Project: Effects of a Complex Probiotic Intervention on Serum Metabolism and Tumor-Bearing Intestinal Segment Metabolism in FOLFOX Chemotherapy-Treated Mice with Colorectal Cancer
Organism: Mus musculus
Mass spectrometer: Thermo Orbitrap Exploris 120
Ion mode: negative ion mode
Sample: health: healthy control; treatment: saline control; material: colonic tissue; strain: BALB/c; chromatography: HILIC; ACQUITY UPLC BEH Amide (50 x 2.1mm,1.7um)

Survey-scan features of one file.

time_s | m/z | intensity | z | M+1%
44 | 236.004 | 1.5e7 | 1 | 8
44 | 102.019 | 9.3e6 | 1 | 3
44 | 242.175 | 4.1e6 | 1 | 16
44 | 147.029 | 3.4e6 | 1 | 6
45 | 99.008 | 7.8e6 | - | -
45 | 381.077 | 7.5e6 | 1 | 14
46 | 137.986 | 2.2e7 | 1 | 2
47 | 122.975 | 4.6e7 | - | -
47 | 173.008 | 1.6e7 | 1 | 6
47 | 279.035 | 1.2e7 | 1 | 9
47 | 364.050 | 9.9e6 | 1 | 13
47 | 191.019 | 2.2e6 | 1 | 9
48 | 382.061 | 2.0e6 | 1 | 15
50 | 99.008 | 8.4e6 | 1 | 5
50 | 111.008 | 3.5e6 | - | -
50 | 315.001 | 3.4e6 | - | -
50 | 365.035 | 2.4e6 | 1 | 15
51 | 254.014 | 5.0e7 | 1 | 7
51 | 129.019 | 1.0e7 | - | -
51 | 233.029 | 6.1e6 | 1 | 9
51 | 347.024 | 4.7e6 | 1 | 14
51 | 112.988 | 3.6e6 | - | -
52 | 197.031 | 4.2e7 | 1 | 7
52 | 165.005 | 2.4e6 | 1 | 6
53 | 391.284 | 1.9e7 | 1 | 25
53 | 582.326 | 2.8e6 | 1 | 14
53 | 565.300 | 2.8e6 | 1 | 33
53 | 487.271 | 1.9e6 | 1 | 31
54 | 383.242 | 6.6e6 | 1 | 25
54 | 141.016 | 4.5e6 | - | -
55 | 483.271 | 3.8e6 | 1 | 22
59 | 141.016 | 5.3e6 | 1 | 4
59 | 146.965 | 2.7e6 | - | -
59 | 202.071 | 2.3e6 | 1 | 9
62 | 119.946 | 2.4e6 | - | -
63 | 226.011 | 3.2e7 | 1 | 6
63 | 134.894 | 6.2e6 | - | -
63 | 124.991 | 2.5e6 | - | -
63 | 136.891 | 2.0e6 | - | -
64 | 92.928 | 5.9e6 | - | -
64 | 185.021 | 5.5e6 | 1 | 6
64 | 427.260 | 5.0e6 | 1 | 29
64 | 108.902 | 3.9e6 | - | -
64 | 110.899 | 2.4e6 | - | -
66 | 306.057 | 4.8e6 | 1 | 9
66 | 279.037 | 1.1e8 | 1 | 10
66 | 243.061 | 2.0e7 | 1 | 10
72 | 226.995 | 1.1e8 | 1 | 7
72 | 208.985 | 3.8e7 | 1 | 6
72 | 142.998 | 1.4e7 | 1 | 6
72 | 122.975 | 1.1e7 | - | -
72 | 124.991 | 5.6e6 | - | -
72 | 99.008 | 5.6e6 | 1 | 4
72 | 281.053 | 4.1e6 | 1 | 9
72 | 300.038 | 3.0e6 | 1 | 8
72 | 129.019 | 2.8e6 | 1 | 6
72 | 181.000 | 2.7e6 | 1 | 7
72 | 111.008 | 2.2e6 | - | -
73 | 135.030 | 2.0e8 | 1 | 5
73 | 171.007 | 5.4e7 | 1 | 6
73 | 136.028 | 2.7e6 | 1 | 5
74 | 302.065 | 1.2e7 | 1 | 12
74 | 213.016 | 5.3e6 | 1 | 7
82 | 98.024 | 3.8e7 | - | -
82 | 166.017 | 1.3e7 | - | -
82 | 152.002 | 5.1e6 | - | -
82 | 178.017 | 4.6e6 | 1 | 5
82 | 237.091 | 4.8e6 | - | -
83 | 92.928 | 7.5e6 | - | -
83 | 94.925 | 5.0e6 | - | -
83 | 110.899 | 3.4e6 | - | -
83 | 277.155 | 2.8e6 | 1 | 14
83 | 137.986 | 2.6e6 | - | -
83 | 181.000 | 2.4e6 | - | -
83 | 117.055 | 2.4e6 | - | -
83 | 405.203 | 2.2e6 | 1 | 22
83 | 389.209 | 2.1e6 | 1 | 22
83 | 181.036 | 2.0e6 | - | -
83 | 281.035 | 2.0e6 | 1 | 15
84 | 89.024 | 3.9e6 | - | -
84 | 202.108 | 2.1e6 | - | -
84 | 226.012 | 1.6e7 | - | -
84 | 514.282 | 9.0e6 | 1 | 30
84 | 228.008 | 5.0e6 | - | -
85 | 146.965 | 3.4e6 | - | -
85 | 209.948 | 3.4e6 | 1 | 13
85 | 119.947 | 2.9e6 | - | -
85 | 253.030 | 2.3e6 | 1 | 10
86 | 254.014 | 1.1e7 | 1 | 7
86 | 134.894 | 8.0e6 | - | -
86 | 236.004 | 3.5e6 | 1 | 7
86 | 103.039 | 3.3e6 | 1 | 4
86 | 136.891 | 2.7e6 | - | -
86 | 167.020 | 5.5e6 | 1 | 5
86 | 209.031 | 3.6e6 | 1 | 8
87 | 196.047 | 4.4e6 | 1 | 7
87 | 116.928 | 2.6e6 | - | -
88 | 245.011 | 2.6e7 | 1 | 10
88 | 157.036 | 2.0e7 | 1 | 5
88 | 282.967 | 2.1e6 | 1 | 10
88 | 193.013 | 2.1e6 | - | -
88 | 266.994 | 3.0e6 | 1 | 10
88 | 300.038 | 2.0e6 | 1 | 8
89 | 99.008 | 2.6e6 | - | -
90 | 243.170 | 2.4e6 | 1 | 12
93 | 443.255 | 2.8e6 | 1 | 26
94 | 139.984 | 1.0e7 | - | -
94 | 102.038 | 6.3e6 | - | -
94 | 87.008 | 2.9e6 | - | -
94 | 467.300 | 2.6e6 | 1 | 28
96 | 183.082 | 2.8e7 | 1 | 11
96 | 98.024 | 5.6e7 | 1 | 4
96 | 103.035 | 3.2e7 | - | -
96 | 141.016 | 4.5e6 | - | -
98 | 223.081 | 2.1e6 | 1 | 9
101 | 546.391 | 2.7e6 | 1 | 30
102 | 298.068 | 3.2e7 | 1 | 11
102 | 190.054 | 1.0e7 | 1 | 8
102 | 737.535 | 5.1e6 | 1 | 46
102 | 764.553 | 4.3e6 | 1 | 48
102 | 217.002 | 2.1e6 | 1 | 8
102 | 244.082 | 7.5e6 | 1 | 11
102 | 283.263 | 3.9e6 | - | -
102 | 540.321 | 3.6e6 | - | -
102 | 567.339 | 2.7e6 | 1 | 28
102 | 201.025 | 2.4e6 | 1 | 12
103 | 761.579 | 1.1e7 | 1 | 42
103 | 518.359 | 5.7e6 | 1 | 31
103 | 262.092 | 5.1e6 | 1 | 11
104 | 141.016 | 5.2e6 | 1 | 5
104 | 492.344 | 3.6e6 | 1 | 30
104 | 374.074 | 2.7e6 | 1 | 11
104 | 759.563 | 2.0e6 | 1 | 44
104 | 80.965 | 5.9e6 | - | -
104 | 514.305 | 4.4e6 | 1 | 28
104 | 541.324 | 4.4e6 | - | -
104 | 110.975 | 2.9e6 | - | -
105 | 325.087 | 4.0e7 | 1 | 12
105 | 564.365 | 9.4e6 | 1 | 32
105 | 490.328 | 8.9e6 | 1 | 29
106 | 725.396 | 4.3e6 | 1 | 37
106 | 101.024 | 1.6e7 | - | -
106 | 105.037 | 9.0e6 | - | -
106 | 488.312 | 5.5e6 | 1 | 30
106 | 941.633 | 5.4e6 | 1 | 48
106 | 476.312 | 2.2e6 | 1 | 25
107 | 464.312 | 7.1e7 | 1 | 26
107 | 538.349 | 2.9e7 | 1 | 29
107 | 927.615 | 7.6e6 | 1 | 49
107 | 486.297 | 2.9e6 | 1 | 26
107 | 229.155 | 2.2e6 | 1 | 12
108 | 885.546 | 2.1e7 | 1 | 54
108 | 925.601 | 1.1e7 | 1 | 51
108 | 654.322 | 3.7e6 | 1 | 32
108 | 883.530 | 3.2e6 | 1 | 51
108 | 525.294 | 3.1e6 | 1 | 43
108 | 915.618 | 3.0e6 | 1 | 56
108 | 524.276 | 2.8e6 | - | -
108 | 462.296 | 2.5e8 | 1 | 26
109 | 899.586 | 2.1e7 | 1 | 51
109 | 514.282 | 1.6e7 | 1 | 27
109 | 450.297 | 1.1e7 | 1 | 25
109 | 500.277 | 2.1e6 | 1 | 30
110 | 614.330 | 2.5e7 | 1 | 33
110 | 460.281 | 2.4e7 | 1 | 25
110 | 857.515 | 4.4e6 | 1 | 58
110 | 499.277 | 3.8e6 | - | -
110 | 897.570 | 3.4e6 | 1 | 45
110 | 616.344 | 3.0e6 | 1 | 31
110 | 448.281 | 2.9e6 | 1 | 24
110 | 834.525 | 2.2e6 | - | -
110 | 436.281 | 3.6e8 | 1 | 24
110 | 873.570 | 3.5e7 | 1 | 49
110 | 628.307 | 4.8e6 | 1 | 31
110 | 699.381 | 4.8e6 | 1 | 33
110 | 612.314 | 4.3e6 | 1 | 38
110 | 193.001 | 2.6e6 | 1 | 6
110 | 196.001 | 2.2e6 | - | -
111 | 151.025 | 2.8e8 | 1 | 6
111 | 588.314 | 1.1e8 | 1 | 31
111 | 214.021 | 1.2e7 | 1 | 5
111 | 258.054 | 2.5e6 | 1 | 11
111 | 152.995 | 2.2e6 | - | -
112 | 210.016 | 3.4e7 | 1 | 6
112 | 422.266 | 1.2e7 | 1 | 26
112 | 434.266 | 6.2e6 | 1 | 22
112 | 108.020 | 4.2e6 | 1 | 5
112 | 152.023 | 4.1e6 | 1 | 6
112 | 303.058 | 2.5e6 | - | -
112 | 432.222 | 2.3e6 | 1 | 19
112 | 586.298 | 2.0e6 | 1 | 28
112 | 103.035 | 1.6e7 | - | -
112 | 177.990 | 8.4e6 | 1 | 4
112 | 582.375 | 7.1e6 | 1 | 30
112 | 574.298 | 4.3e6 | 1 | 30
112 | 369.227 | 3.0e6 | 1 | 18
112 | 674.387 | 2.4e6 | 1 | 35
112 | 560.283 | 2.3e6 | 1 | 27
112 | 250.950 | 2.1e6 | 1 | 12
113 | 89.024 | 1.2e8 | - | -
